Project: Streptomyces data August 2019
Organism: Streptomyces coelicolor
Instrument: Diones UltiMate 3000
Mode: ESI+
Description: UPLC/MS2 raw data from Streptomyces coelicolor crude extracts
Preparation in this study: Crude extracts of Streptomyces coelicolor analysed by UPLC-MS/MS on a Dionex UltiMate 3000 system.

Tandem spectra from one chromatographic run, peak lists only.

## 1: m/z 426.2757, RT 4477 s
m/z | Height
--- | ---
393.2775 | 100
228.0895 | 38
177.0660 | 33
200.0947 | 25
408.2677 | 25
252.1130 | 24
253.1208 | 21
426.2758 | 20
378.2539 | 16
268.1078 | 10
189.0661 | 8
266.1280 | 8
175.0867 | 8
366.2550 | 7
380.2713 | 7
254.0921 | 7
238.0976 | 6
398.2800 | 6
409.2528 | 6
240.1136 | 5
382.2850 | 4
205.0616 | 4
394.2472 | 4
185.0713 | 3
161.0712 | 3
243.1011 | 3
394.2885 | 3
359.2335 | 3

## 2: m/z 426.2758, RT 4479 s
m/z | Height
--- | ---
393.2774 | 100
228.0896 | 34
177.0659 | 31
408.2657 | 31
200.0948 | 26
252.1132 | 23
253.1209 | 20
426.2759 | 18
378.2535 | 14
268.1082 | 11
189.0662 | 9
266.1295 | 8
380.2701 | 8
394.2484 | 8
366.2553 | 8
398.2782 | 7
409.2560 | 6
254.0921 | 6
175.0865 | 6
240.1127 | 5
238.0977 | 5
205.0612 | 5
185.0708 | 5
199.0870 | 4
382.2856 | 4
213.0660 | 3
381.2769 | 3
190.0699 | 3

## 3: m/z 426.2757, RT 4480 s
m/z | Height
--- | ---
393.2775 | 100
228.0896 | 38
177.0659 | 32
200.0946 | 28
408.2661 | 27
252.1130 | 22
253.1209 | 19
426.2762 | 19
378.2535 | 16
268.1086 | 11
394.2479 | 10
366.2556 | 8
189.0663 | 8
266.1287 | 8
380.2717 | 7
398.2785 | 6
409.2560 | 6
175.0866 | 6
254.0917 | 6
240.1136 | 4
238.0975 | 4
205.0612 | 3
185.0714 | 3
199.0868 | 3
191.0823 | 3
382.2870 | 3
213.0662 | 3
162.0790 | 3

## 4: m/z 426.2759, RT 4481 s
m/z | Height
--- | ---
393.2775 | 100
228.0896 | 34
177.0660 | 31
200.0946 | 29
408.2655 | 27
426.2758 | 22
252.1131 | 20
253.1208 | 19
378.2537 | 15
394.2482 | 12
268.1083 | 11
266.1288 | 7
380.2718 | 7
366.2544 | 7
189.0656 | 7
254.0925 | 6
398.2784 | 6
238.0970 | 6
175.0863 | 5
240.1136 | 5
409.2523 | 5
185.0713 | 4
199.0871 | 4
205.0610 | 4
382.2858 | 4
213.0666 | 4
227.0814 | 3
370.2851 | 3

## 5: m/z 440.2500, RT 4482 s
m/z | Height
--- | ---
440.2549 | 100
380.2331 | 31
408.2283 | 15
228.0768 | 8
240.0766 | 4
296.1380 | 3
352.2385 | 3
412.2868 | 3
337.2276 | 2
365.2219 | 2
232.0725 | 2
381.2401 | 2
256.0724 | 2
233.1910 | 2
208.0717 | 2
422.2446 | 2
398.2434 | 2
165.0663 | 2
383.2325 | 2
395.2343 | 2
396.2634 | 2
89.0606 | 1
364.2395 | 1
68.0506 | 1
137.0716 | 1
390.2151 | 1
97.1020 | 1
423.2285 | 1

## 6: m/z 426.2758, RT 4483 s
m/z | Height
--- | ---
393.2773 | 100
228.0898 | 35
177.0659 | 32
408.2657 | 28
200.0945 | 26
252.1131 | 23
426.2756 | 20
253.1210 | 19
378.2536 | 15
268.1077 | 11
394.2482 | 10
380.2720 | 9
366.2546 | 9
266.1290 | 8
398.2786 | 7
240.1140 | 6
175.0871 | 6
254.0911 | 6
189.0661 | 5
238.0966 | 5
409.2562 | 5
409.2651 | 5
185.0712 | 4
205.0606 | 4
199.0874 | 4
382.2857 | 3
213.0661 | 3
226.0979 | 3

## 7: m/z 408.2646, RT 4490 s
m/z | Height
--- | ---
240.1131 | 100
408.2606 | 53
238.0972 | 3
393.2785 | 2
390.2547 | 2
376.2375 | 2

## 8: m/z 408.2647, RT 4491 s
m/z | Height
--- | ---
240.1131 | 100
408.2606 | 71
393.2761 | 3
238.0973 | 3
390.2531 | 2

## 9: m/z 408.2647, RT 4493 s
m/z | Height
--- | ---
240.1132 | 100
408.2610 | 69
393.2786 | 3
390.2538 | 3

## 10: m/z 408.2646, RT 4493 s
m/z | Height
--- | ---
240.1131 | 100
408.2599 | 48
393.2775 | 4
238.0970 | 3
239.1051 | 2
390.2525 | 2

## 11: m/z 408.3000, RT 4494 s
m/z | Height
--- | ---
408.3007 | 100
240.1131 | 72
393.2793 | 3
238.0970 | 3

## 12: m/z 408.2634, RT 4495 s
m/z | Height
--- | ---
240.1131 | 100
408.2602 | 55
393.2769 | 4
238.0973 | 3
239.1046 | 2
390.2552 | 2

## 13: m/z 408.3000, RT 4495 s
m/z | Height
--- | ---
408.3007 | 100
240.1131 | 65
393.2787 | 3
238.0977 | 2
239.1048 | 1

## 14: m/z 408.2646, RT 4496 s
m/z | Height
--- | ---
240.1132 | 100
408.2610 | 47
393.2784 | 4
238.0968 | 4
390.2545 | 2

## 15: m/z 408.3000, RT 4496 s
m/z | Height
--- | ---
408.3019 | 100
240.1131 | 44
393.2779 | 2
390.2550 | 2
238.0991 | 1

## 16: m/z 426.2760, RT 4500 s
m/z | Height
--- | ---
393.2776 | 100
177.0660 | 33
228.0902 | 32
408.2655 | 25
200.0947 | 24
252.1131 | 21
253.1211 | 19
378.2531 | 17
426.2816 | 14
408.2271 | 14
268.1081 | 13
394.2208 | 12
266.1291 | 9
175.0870 | 8
366.2544 | 8
380.2762 | 7
398.2815 | 7
254.0920 | 7
409.2543 | 7
191.0820 | 7
301.1983 | 6
243.1003 | 6
161.0712 | 6
205.0610 | 5
189.0664 | 5
238.0975 | 4
240.1136 | 4
199.0870 | 4

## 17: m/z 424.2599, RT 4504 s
m/z | Height
--- | ---
201.0659 | 100
409.2728 | 16
396.2649 | 14
191.0815 | 10
215.0810 | 3
268.1071 | 2

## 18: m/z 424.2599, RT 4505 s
m/z | Height
--- | ---
201.0659 | 100
409.2729 | 12
396.2646 | 12
191.0813 | 4
215.0810 | 3
392.2295 | 2

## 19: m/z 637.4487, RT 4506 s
m/z | Height
--- | ---
637.4476 | 100
605.4211 | 44
418.2489 | 16
622.4238 | 15
403.2270 | 6
234.2215 | 5
579.3690 | 3
495.2754 | 2
377.2458 | 1
465.2673 | 1
218.1904 | 1
386.2213 | 1
346.1554 | 1
548.3479 | 1
246.1866 | 1
545.4125 | 1
406.2491 | 1
217.1836 | 1
464.2587 | 1
360.1679 | 1
388.2402 | 1
565.3577 | 1

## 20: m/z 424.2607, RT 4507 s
m/z | Height
--- | ---
201.0660 | 100
409.2723 | 15
396.2649 | 10
215.0808 | 2
191.0817 | 2

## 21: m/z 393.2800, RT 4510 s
m/z | Height
--- | ---
393.2773 | 100
252.1132 | 59
253.1209 | 40
378.2535 | 38
266.1288 | 21
238.0978 | 17
378.7573 | 3
308.1763 | 3
322.1927 | 3
350.2227 | 3
383.7480 | 3
336.7113 | 3
384.2485 | 1
55.0552 | 1
280.1446 | 1

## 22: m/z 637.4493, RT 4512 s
m/z | Height
--- | ---
637.4479 | 100
605.4214 | 43
418.2478 | 17
622.4229 | 12
403.2281 | 5
388.2411 | 2
377.2481 | 1
386.2227 | 1
579.3706 | 1
465.2630 | 1
411.2266 | 1
565.3582 | 1
299.8100 | 1

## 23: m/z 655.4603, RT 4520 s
m/z | Height
--- | ---
655.4582 | 100
459.2757 | 49
474.2999 | 19
627.4627 | 18
640.4333 | 14
623.4324 | 13
475.3076 | 8
595.4376 | 7
460.2830 | 5
458.2426 | 5
612.4417 | 4
637.4438 | 3
598.4346 | 3
175.0866 | 3
626.4305 | 2
224.2013 | 1
430.2496 | 1
500.2822 | 1
610.4360 | 1

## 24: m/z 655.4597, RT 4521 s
m/z | Height
--- | ---
655.4579 | 100
459.2757 | 41
474.2991 | 21
627.4629 | 21
640.4340 | 17
623.4315 | 14
475.3076 | 8
595.4380 | 5
460.2858 | 4
612.4318 | 4
458.2401 | 4
637.4442 | 3
626.4330 | 3
598.4382 | 2
175.0858 | 1
443.2807 | 1
430.2502 | 1
627.5587 | 1
198.2224 | 1
473.2947 | 1

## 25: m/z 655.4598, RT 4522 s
m/z | Height
--- | ---
655.4581 | 100
459.2758 | 55
474.2998 | 21
627.4630 | 20
640.4338 | 17
623.4316 | 12
475.3080 | 10
595.4354 | 6
460.2841 | 5
458.2413 | 5
612.4385 | 5
637.4470 | 4
598.4417 | 3
566.4103 | 2
626.4324 | 2
430.2507 | 2

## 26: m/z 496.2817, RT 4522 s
m/z | Height
--- | ---
436.2570 | 100
478.2704 | 84
392.2326 | 70
87.0449 | 42
410.2827 | 35
450.2753 | 28
364.2378 | 26
418.2492 | 22
496.2777 | 14
408.2642 | 12
454.2720 | 8
409.2733 | 5
202.0987 | 5
452.2932 | 4
390.2546 | 2
392.2818 | 2
201.0906 | 2

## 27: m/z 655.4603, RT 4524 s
m/z | Height
--- | ---
655.4583 | 100
459.2762 | 57
474.3001 | 25
627.4636 | 20
640.4350 | 18
623.4312 | 14
475.3073 | 9
595.4385 | 7
458.2431 | 6
460.2841 | 5
612.4367 | 4
637.4474 | 3
626.4335 | 3
624.4411 | 2
598.4424 | 2
443.2818 | 1
224.2005 | 1
566.4113 | 1
432.2690 | 1

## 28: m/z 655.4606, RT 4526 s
m/z | Height
--- | ---
655.4583 | 100
459.2760 | 26
627.4640 | 17
474.3000 | 17
640.4339 | 15
623.4300 | 12
475.3077 | 8
595.4372 | 5
458.2450 | 4
637.4425 | 4
460.2848 | 3
612.4357 | 3
626.4324 | 2
432.2684 | 1
224.2017 | 1
598.4379 | 1
175.0875 | 1
430.2484 | 1
624.4364 | 1
596.4302 | 1
596.3226 | 1
99.9583 | 1
443.2810 | 1

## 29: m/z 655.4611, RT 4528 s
m/z | Height
--- | ---
655.4584 | 100
459.2759 | 28
627.4630 | 15
640.4324 | 14
474.2988 | 12
623.4323 | 9
637.4495 | 7
595.4362 | 6
475.3105 | 6
460.2844 | 5
458.2441 | 3
432.2644 | 2
392.2702 | 2
624.4398 | 1
543.3714 | 1
598.4372 | 1
390.2570 | 1
545.8421 | 1
404.2718 | 1
435.6558 | 1
451.0033 | 1
175.0878 | 1
565.3436 | 1
380.9283 | 1

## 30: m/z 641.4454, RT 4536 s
m/z | Height
--- | ---
641.4419 | 100
596.4210 | 39
390.2545 | 11
470.2812 | 10
613.4469 | 9
392.2321 | 7
444.2653 | 6
623.4324 | 6
624.4153 | 3
455.2578 | 2
232.2063 | 2
432.2643 | 1

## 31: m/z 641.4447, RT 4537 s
m/z | Height
--- | ---
641.4421 | 100
596.4211 | 52
470.2801 | 16
613.4469 | 12
390.2538 | 11
444.2643 | 10
623.4316 | 7
392.2333 | 6
624.4138 | 5
455.2570 | 3
232.2064 | 2
432.2668 | 2

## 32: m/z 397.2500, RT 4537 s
m/z | Height
--- | ---
379.2377 | 100
161.0710 | 57
397.2480 | 40
351.2430 | 10
191.1794 | 5
135.1168 | 3
109.1015 | 3
121.1017 | 3
209.1905 | 2
361.2277 | 2
237.1846 | 2

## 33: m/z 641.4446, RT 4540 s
m/z | Height
--- | ---
641.4420 | 100
596.4205 | 52
613.4468 | 16
470.2799 | 13
444.2654 | 6
624.4165 | 6
390.2541 | 5
623.4319 | 4
392.2316 | 3
455.2578 | 2
432.2658 | 1

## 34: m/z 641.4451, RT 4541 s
m/z | Height
--- | ---
641.4418 | 100
596.4206 | 57
613.4468 | 14
470.2801 | 14
444.2648 | 8
624.4158 | 6
390.2536 | 5
623.4318 | 4
392.2324 | 4
455.2582 | 3
432.2650 | 1

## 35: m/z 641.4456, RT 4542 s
m/z | Height
--- | ---
641.4420 | 100
596.4204 | 58
470.2799 | 15
613.4478 | 12
444.2648 | 9
390.2534 | 8
624.4159 | 5
623.4326 | 5
392.2325 | 5
455.2568 | 3
432.2662 | 2
232.2077 | 2

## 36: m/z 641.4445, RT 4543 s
m/z | Height
--- | ---
641.4420 | 100
596.4206 | 59
470.2801 | 15
613.4478 | 14
444.2651 | 8
390.2535 | 6
624.4164 | 6
623.4319 | 5
392.2334 | 5
455.2569 | 3
432.2654 | 2

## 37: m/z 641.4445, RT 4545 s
m/z | Height
--- | ---
641.4420 | 100
596.4208 | 63
470.2800 | 17
613.4469 | 14
444.2650 | 10
390.2542 | 6
624.4164 | 6
623.4312 | 5
392.2336 | 4
455.2569 | 4
432.2643 | 2

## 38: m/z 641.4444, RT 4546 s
m/z | Height
--- | ---
641.4422 | 100
596.4209 | 60
470.2802 | 17
613.4473 | 15
444.2644 | 9
390.2539 | 7
624.4156 | 4
623.4316 | 4
392.2328 | 4
455.2552 | 3
432.2662 | 2
232.2069 | 1

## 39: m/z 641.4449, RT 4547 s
m/z | Height
--- | ---
641.4423 | 100
596.4211 | 58
470.2803 | 18
613.4477 | 14
444.2651 | 9
390.2540 | 6
392.2328 | 5
624.4166 | 4
623.4311 | 4
455.2563 | 3
432.2668 | 2

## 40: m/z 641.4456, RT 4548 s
m/z | Height
--- | ---
641.4421 | 100
596.4208 | 48
470.2795 | 14
613.4472 | 11
390.2537 | 6
444.2655 | 6
392.2326 | 5
623.4304 | 5
624.4167 | 5
455.2568 | 3
432.2672 | 2
232.2063 | 1

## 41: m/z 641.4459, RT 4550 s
m/z | Height
--- | ---
641.4424 | 100
596.4210 | 44
470.2802 | 12
613.4483 | 10
390.2543 | 8
444.2639 | 7
392.2326 | 6
623.4310 | 5
624.4136 | 4
455.2591 | 2
232.2070 | 2

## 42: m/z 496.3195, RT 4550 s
m/z | Height
--- | ---
436.2964 | 100
410.2806 | 83
452.2910 | 13
393.2777 | 4
409.2720 | 2

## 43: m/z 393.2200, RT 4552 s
m/z | Height
--- | ---
94.0294 | 100
351.2065 | 39
252.1137 | 3
326.1739 | 2

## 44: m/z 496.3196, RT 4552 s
m/z | Height
--- | ---
436.2964 | 100
410.2803 | 82
452.2917 | 13
393.2792 | 4
409.2730 | 3

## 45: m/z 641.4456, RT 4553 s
m/z | Height
--- | ---
641.4429 | 100
596.4210 | 17
390.2549 | 10
392.2326 | 7
623.4301 | 7
470.2790 | 5
613.4504 | 5
444.2657 | 4
624.4175 | 2
232.2059 | 1
532.5605 | 1
406.2548 | 1
105.9043 | 1
118.0139 | 1

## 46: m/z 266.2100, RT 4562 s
m/z | Height
--- | ---
266.2115 | 100
196.2062 | 20
224.2011 | 19
238.2168 | 4
95.0861 | 1
81.0707 | 1
83.0864 | 1

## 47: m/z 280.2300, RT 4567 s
m/z | Height
--- | ---
280.2271 | 100
149.0235 | 53
150.0268 | 52
57.0709 | 3
123.0681 | 2
122.0602 | 1
262.2165 | 1
58.0743 | 1

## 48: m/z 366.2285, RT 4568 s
m/z | Height
--- | ---
348.2168 | 100
306.2063 | 85
302.2114 | 20
330.2062 | 15
320.2222 | 8
304.2272 | 7
366.2243 | 5
276.2319 | 3
288.1956 | 3
260.2013 | 2

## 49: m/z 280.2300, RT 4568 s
m/z | Height
--- | ---
280.2270 | 100
149.0235 | 56
150.0268 | 54
57.0709 | 3
123.0680 | 2
262.2163 | 1
122.0600 | 1
58.0743 | 1

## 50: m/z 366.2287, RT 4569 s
m/z | Height
--- | ---
348.2169 | 100
306.2064 | 89
302.2115 | 20
330.2063 | 17
304.2269 | 10
320.2216 | 8
366.2272 | 3
276.2328 | 3

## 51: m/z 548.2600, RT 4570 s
m/z | Height
--- | ---
512.2434 | 100
529.4811 | 21
272.2010 | 17
530.2544 | 17
217.0497 | 14
530.4836 | 12
295.0603 | 12
243.0286 | 5
60.0447 | 5
316.1909 | 4
488.2436 | 4
548.2661 | 3
464.2448 | 3
511.4720 | 2
95.0863 | 2
298.1810 | 2
